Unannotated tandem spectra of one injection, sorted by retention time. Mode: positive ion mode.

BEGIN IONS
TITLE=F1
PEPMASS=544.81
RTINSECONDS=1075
244.131 22
313.990 4
405.121 9
444.198 10
448.114 27
462.104 100
488.028 8
530.583 17
END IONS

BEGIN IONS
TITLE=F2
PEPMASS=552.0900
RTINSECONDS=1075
244.154 13
412.282 4
444.091 8
462.100 100
463.135 14
495.019 4
END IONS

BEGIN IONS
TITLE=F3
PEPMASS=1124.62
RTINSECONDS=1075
879.365 10
880.359 17
981.472 8
992.476 12
1079.801 19
1080.517 100
1081.477 61
1096.582 9
1106.480 21
1107.522 9
END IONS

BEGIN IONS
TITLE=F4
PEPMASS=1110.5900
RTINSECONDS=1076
765.355 6
865.300 6
978.617 9
1065.749 10
1066.482 100
1067.490 57
1082.494 11
1083.446 7
1092.454 20
1093.449 9
END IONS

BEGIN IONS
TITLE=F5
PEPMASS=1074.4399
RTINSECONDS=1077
627.271 45
641.058 9
844.661 28
845.453 27
927.652 14
1029.557 10
1030.682 17
1046.303 100
1055.230 9
1056.286 30
END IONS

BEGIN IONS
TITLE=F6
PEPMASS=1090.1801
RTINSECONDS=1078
845.305 37
846.286 100
859.232 5
860.303 9
1061.373 6
1071.283 11
END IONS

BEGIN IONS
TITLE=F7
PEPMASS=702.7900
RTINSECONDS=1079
543.563 48
558.311 34
621.690 23
629.274 21
643.105 33
646.108 21
659.327 33
670.304 38
684.341 100
685.423 24
END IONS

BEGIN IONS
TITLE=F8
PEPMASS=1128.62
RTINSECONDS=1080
995.516 9
998.531 22
999.467 23
1082.759 16
1083.522 100
1084.490 40
1085.586 8
1099.462 8
1109.453 21
1110.567 9
END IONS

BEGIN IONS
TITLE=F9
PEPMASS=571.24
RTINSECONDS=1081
439.241 10
539.673 3
540.355 3
548.989 100
549.869 9
561.948 32
562.877 4
END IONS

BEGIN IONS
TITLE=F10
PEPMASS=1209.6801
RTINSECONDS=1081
578.423 7
705.470 14
878.514 12
891.470 9
1082.584 100
1083.677 25
1165.570 37
1166.720 16
1191.571 20
1192.720 6
END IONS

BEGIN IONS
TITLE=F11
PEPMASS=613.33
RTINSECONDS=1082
539.336 15
540.273 10
553.400 9
567.299 36
569.288 100
570.344 4
581.263 3
595.277 7
END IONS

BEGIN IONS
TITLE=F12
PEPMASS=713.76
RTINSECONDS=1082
411.098 45
474.438 52
484.072 77
570.624 57
641.307 56
669.656 65
670.674 62
682.133 42
694.793 47
695.450 100
END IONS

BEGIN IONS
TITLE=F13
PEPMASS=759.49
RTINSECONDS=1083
411.018 33
456.143 17
485.249 31
641.350 100
662.167 21
698.500 20
715.552 21
725.537 19
741.259 24
742.219 50
END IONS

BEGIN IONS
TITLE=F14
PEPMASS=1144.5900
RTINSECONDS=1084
1014.491 24
1098.964 49
1099.586 100
1100.523 91
1109.519 26
1110.618 15
1115.477 32
1116.564 14
1125.526 31
1126.449 14
END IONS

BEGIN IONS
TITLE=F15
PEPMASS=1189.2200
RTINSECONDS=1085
879.622 38
880.522 33
898.376 19
1041.737 20
1042.603 21
1043.724 64
1058.071 39
1058.944 78
1059.561 100
1169.031 27
END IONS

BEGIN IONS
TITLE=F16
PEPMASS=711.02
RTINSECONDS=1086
438.885 54
467.413 50
523.252 53
539.260 51
581.647 51
611.302 94
612.234 54
666.366 100
668.546 50
682.545 56
END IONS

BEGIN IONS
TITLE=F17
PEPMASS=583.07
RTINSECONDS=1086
320.353 100
339.269 43
439.695 24
518.627 70
523.294 27
553.775 43
554.848 31
565.326 63
566.313 28
567.616 57
END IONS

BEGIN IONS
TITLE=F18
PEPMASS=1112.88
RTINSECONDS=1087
968.163 8
979.424 6
1066.785 19
1067.541 100
1068.516 45
1069.500 11
1083.452 17
1084.500 7
1093.401 21
1094.499 9
END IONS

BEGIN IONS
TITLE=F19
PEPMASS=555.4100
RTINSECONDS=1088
380.235 22
439.168 24
462.127 29
463.235 37
464.042 61
534.129 27
537.433 39
540.702 81
545.706 100
546.747 40
END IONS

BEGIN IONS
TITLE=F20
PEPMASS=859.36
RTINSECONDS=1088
411.081 16
514.177 27
568.352 14
585.292 14
641.215 100
760.253 19
762.286 14
815.344 19
825.356 17
841.289 19
END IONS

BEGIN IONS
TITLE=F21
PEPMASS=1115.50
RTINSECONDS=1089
563.592 47
860.194 11
968.398 13
985.562 69
987.557 12
1027.692 11
1070.347 100
1071.342 25
1086.470 21
1096.479 43
END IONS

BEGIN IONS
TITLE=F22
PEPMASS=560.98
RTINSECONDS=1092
244.214 37
429.145 6
430.062 6
462.061 64
463.107 34
532.282 14
543.996 7
546.625 10
551.720 100
552.859 5
END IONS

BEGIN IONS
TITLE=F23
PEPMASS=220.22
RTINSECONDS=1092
92.091 14
128.169 5
142.011 30
193.200 6
203.125 18
204.075 7
205.091 100
218.196 12
END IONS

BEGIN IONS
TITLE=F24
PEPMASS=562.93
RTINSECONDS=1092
244.224 6
464.232 9
499.294 6
532.083 21
540.153 5
540.756 100
541.524 56
544.669 8
553.620 39
554.357 10
END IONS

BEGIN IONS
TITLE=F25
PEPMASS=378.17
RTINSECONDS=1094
254.144 39
260.246 45
265.133 26
275.723 25
286.006 23
328.894 44
332.828 28
361.703 60
363.394 100
376.192 68
END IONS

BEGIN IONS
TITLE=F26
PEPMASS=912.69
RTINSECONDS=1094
281.262 43
536.934 43
586.314 47
651.316 100
695.338 46
752.460 50
811.507 47
814.033 48
851.879 55
875.661 41
END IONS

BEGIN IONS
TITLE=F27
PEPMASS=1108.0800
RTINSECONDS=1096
862.406 30
863.279 67
864.333 100
990.205 19
1008.300 20
1064.424 70
1079.479 45
1080.459 33
1089.367 70
1090.532 22
END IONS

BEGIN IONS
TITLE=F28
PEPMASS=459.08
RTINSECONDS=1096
183.163 33
184.142 36
186.086 27
362.290 28
414.708 43
430.505 62
432.274 22
441.877 50
444.349 52
445.126 100
END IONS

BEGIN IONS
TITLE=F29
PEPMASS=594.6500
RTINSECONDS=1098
221.278 40
377.096 52
449.088 42
464.419 66
534.293 100
550.407 37
563.178 45
567.027 63
577.151 65
578.323 68
END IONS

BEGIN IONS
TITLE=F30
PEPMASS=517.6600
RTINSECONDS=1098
237.053 33
240.926 100
242.130 45
427.230 47
455.410 32
474.488 46
475.410 30
481.347 34
489.342 70
490.404 45
END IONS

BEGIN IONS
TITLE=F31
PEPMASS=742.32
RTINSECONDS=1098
380.228 63
439.409 16
554.333 14
613.275 14
650.703 18
696.584 21
697.607 14
698.371 100
714.440 33
724.391 67
END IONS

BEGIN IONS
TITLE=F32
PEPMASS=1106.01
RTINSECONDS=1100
860.476 20
861.328 55
862.279 100
1087.273 7
END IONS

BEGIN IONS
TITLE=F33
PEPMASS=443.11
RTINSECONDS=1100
227.263 34
328.659 33
378.791 56
382.654 100
383.398 69
392.347 38
399.160 33
410.972 56
416.232 91
428.317 34
END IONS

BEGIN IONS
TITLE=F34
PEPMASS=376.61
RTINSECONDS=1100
222.283 5
240.995 11
259.041 17
293.176 11
332.190 18
341.402 7
347.971 9
349.067 27
361.663 19
362.306 100
END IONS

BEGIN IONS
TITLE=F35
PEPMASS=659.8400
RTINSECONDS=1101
220.168 29
242.068 29
420.384 37
512.770 26
532.144 100
539.624 20
547.327 26
561.360 50
595.206 25
642.315 32
END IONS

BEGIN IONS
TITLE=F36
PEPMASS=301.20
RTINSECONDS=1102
155.067 11
175.175 34
200.812 19
241.290 43
244.979 15
255.298 32
265.155 18
266.815 26
273.279 29
283.084 100
END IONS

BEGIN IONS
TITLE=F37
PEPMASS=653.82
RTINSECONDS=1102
390.400 100
500.854 35
589.334 29
593.300 28
594.165 29
623.501 36
635.280 78
636.713 44
638.231 36
646.604 33
END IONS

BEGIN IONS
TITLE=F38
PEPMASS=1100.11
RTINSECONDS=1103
462.350 56
667.367 72
728.383 65
856.523 81
857.393 100
898.797 60
968.836 57
1039.573 76
1056.458 70
1082.314 62
END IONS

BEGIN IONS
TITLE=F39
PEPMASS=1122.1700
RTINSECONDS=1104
777.287 18
877.340 11
878.352 17
989.336 8
990.397 10
1023.373 11
1077.351 12
1078.481 100
1103.267 11
1104.451 16
END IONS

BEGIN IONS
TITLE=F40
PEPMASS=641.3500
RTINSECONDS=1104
241.228 11
316.262 17
344.198 14
514.244 11
567.500 14
568.343 20
595.365 25
597.262 100
609.468 13
623.195 12
END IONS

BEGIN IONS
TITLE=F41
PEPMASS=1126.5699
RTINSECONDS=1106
780.300 7
993.472 11
1063.411 5
1080.955 26
1081.564 100
1082.557 54
1083.576 16
1097.457 11
1107.451 21
1108.513 13
END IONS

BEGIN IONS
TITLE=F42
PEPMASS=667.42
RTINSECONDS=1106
355.069 12
423.197 100
424.306 35
491.184 12
564.651 11
581.210 49
582.352 36
595.435 12
648.690 18
649.437 14
END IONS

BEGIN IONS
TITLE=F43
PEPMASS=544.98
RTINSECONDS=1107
244.147 16
420.111 11
444.106 6
448.101 32
462.064 100
463.102 7
488.134 7
494.109 9
530.724 89
535.741 16
END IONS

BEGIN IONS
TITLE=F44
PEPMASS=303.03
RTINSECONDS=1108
173.130 20
211.203 16
227.231 13
229.286 36
256.220 13
257.224 15
267.269 47
268.822 14
285.112 100
293.686 13
END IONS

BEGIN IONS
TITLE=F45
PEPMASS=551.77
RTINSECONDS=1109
244.147 21
320.962 3
411.957 4
444.180 9
462.128 100
495.208 6
537.624 7
END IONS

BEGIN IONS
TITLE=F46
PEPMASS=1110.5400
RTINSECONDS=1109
765.319 7
967.427 5
978.555 6
1065.849 9
1066.559 100
1067.501 49
1082.537 12
1083.512 7
1092.497 15
1093.427 9
END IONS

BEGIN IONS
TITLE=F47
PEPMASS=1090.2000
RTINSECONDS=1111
641.223 3
642.240 4
845.306 35
846.285 100
859.252 7
860.350 6
1061.476 9
1062.509 4
1071.260 13
END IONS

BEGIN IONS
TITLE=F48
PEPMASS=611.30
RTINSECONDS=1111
537.321 27
538.312 19
551.256 7
565.308 22
567.323 100
568.347 3
579.309 5
END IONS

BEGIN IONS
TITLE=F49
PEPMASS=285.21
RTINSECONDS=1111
199.176 7
211.155 13
215.194 10
225.179 9
227.139 22
229.086 10
241.132 24
242.211 40
243.191 22
267.186 100
END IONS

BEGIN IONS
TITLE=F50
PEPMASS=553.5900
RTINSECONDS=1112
244.153 21
245.151 8
413.223 8
444.160 7
462.104 100
463.115 67
464.082 28
496.216 9
538.858 11
543.945 5
END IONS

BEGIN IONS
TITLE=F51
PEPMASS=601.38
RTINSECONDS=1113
390.406 11
428.140 8
492.927 9
501.289 12
527.109 12
540.405 19
571.311 9
582.209 100
583.230 54
586.098 8
END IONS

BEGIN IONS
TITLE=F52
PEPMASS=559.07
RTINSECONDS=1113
244.171 15
258.193 4
328.068 3
418.974 4
444.166 9
462.080 100
463.240 19
476.061 14
544.652 6
END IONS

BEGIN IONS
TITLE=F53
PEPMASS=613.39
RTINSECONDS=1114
537.783 6
538.461 28
539.381 25
540.355 4
552.406 6
565.836 5
566.452 20
567.596 14
568.457 100
569.385 22
END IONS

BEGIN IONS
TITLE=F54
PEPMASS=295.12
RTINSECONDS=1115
104.955 10
186.792 7
191.209 5
211.044 6
213.150 6
224.247 15
252.842 7
266.253 16
267.317 19
277.265 100
END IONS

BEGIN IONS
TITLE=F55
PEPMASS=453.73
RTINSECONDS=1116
366.260 23
407.482 10
408.485 22
409.319 100
410.374 15
424.214 17
425.318 7
435.284 80
438.236 10
439.165 9
END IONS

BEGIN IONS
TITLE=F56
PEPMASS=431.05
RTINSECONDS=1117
387.256 11
389.293 15
401.256 17
402.207 55
403.252 38
404.307 10
415.224 40
416.265 100
417.239 34
429.225 19
END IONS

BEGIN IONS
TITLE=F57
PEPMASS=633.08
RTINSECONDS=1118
515.256 41
557.281 5
559.180 31
588.623 14
589.231 100
END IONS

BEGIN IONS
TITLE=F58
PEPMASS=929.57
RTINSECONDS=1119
545.240 31
551.679 27
634.026 32
782.811 100
783.765 39
800.667 37
802.018 28
868.267 26
910.655 33
911.584 66
END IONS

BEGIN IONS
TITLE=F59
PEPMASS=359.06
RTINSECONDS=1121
331.350 13
332.226 32
333.257 14
343.223 24
344.187 49
345.255 25
357.410 100
END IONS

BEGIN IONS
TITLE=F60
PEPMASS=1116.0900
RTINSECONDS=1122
855.386 9
872.884 43
873.506 100
967.760 8
968.974 11
985.476 29
1070.653 15
1071.497 23
1072.403 9
1098.176 18
END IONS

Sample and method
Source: Okeania lorea
Instrument: LTQ Advantage Max spectrometer
Study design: Cyanobacterial samples identified as Okeania lorea were analysed by LC-MS/MS for GNPS molecular networking.
Method: LTQ Advantage Max
Dataset: Cyanobacteria, Okeania lorea
